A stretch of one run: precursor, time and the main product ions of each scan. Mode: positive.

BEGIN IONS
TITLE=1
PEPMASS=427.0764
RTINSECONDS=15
158.994 8
170.995 17
177.005 12
189.008 12
201.007 25
213.006 10
219.016 16
261.028 98
279.039 100
321.052 10
END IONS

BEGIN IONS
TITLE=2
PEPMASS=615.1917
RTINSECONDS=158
301.072 19
336.046 5
337.105 100
338.108 22
441.365 6
443.860 5
473.003 4
520.934 5
529.108 5
555.013 5
END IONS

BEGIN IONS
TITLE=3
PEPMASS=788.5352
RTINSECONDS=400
125.001 7
184.073 100
185.077 11
263.235 8
310.127 7
407.267 8
603.534 44
604.532 15
605.554 25
651.518 8
END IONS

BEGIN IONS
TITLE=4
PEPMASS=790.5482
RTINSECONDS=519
184.073 100
185.077 14
603.531 16
604.538 8
605.545 6
END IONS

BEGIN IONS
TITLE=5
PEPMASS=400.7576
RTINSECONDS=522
125.003 15
184.073 100
208.004 9
228.940 8
228.976 10
236.980 14
259.999 8
273.022 9
293.983 11
337.205 11
END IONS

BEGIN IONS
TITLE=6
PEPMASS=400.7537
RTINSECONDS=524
102.089 11
124.999 15
151.005 10
184.074 100
185.044 11
196.069 12
212.024 9
214.042 8
217.936 9
389.222 12
END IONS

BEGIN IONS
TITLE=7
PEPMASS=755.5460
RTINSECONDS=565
184.073 100
185.076 5
361.271 14
END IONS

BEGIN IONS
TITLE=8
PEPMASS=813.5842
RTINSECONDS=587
117.091 19
184.073 100
233.179 11
331.212 20
389.253 29
447.292 23
505.331 20
563.372 15
621.412 14
679.453 10
END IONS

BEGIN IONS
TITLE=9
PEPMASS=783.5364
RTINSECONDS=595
175.134 4
184.074 100
185.077 4
417.243 12
475.296 6
707.456 9
765.495 7
END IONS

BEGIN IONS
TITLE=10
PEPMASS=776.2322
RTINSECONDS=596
223.065 19
225.044 15
285.007 16
299.064 34
341.017 23
355.071 100
356.072 28
357.070 19
359.030 38
371.098 25
END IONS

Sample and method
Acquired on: maXis
Run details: run type: blank; method: positive ESI, C18 RP-UPLC, maXis Impact, methanol blank
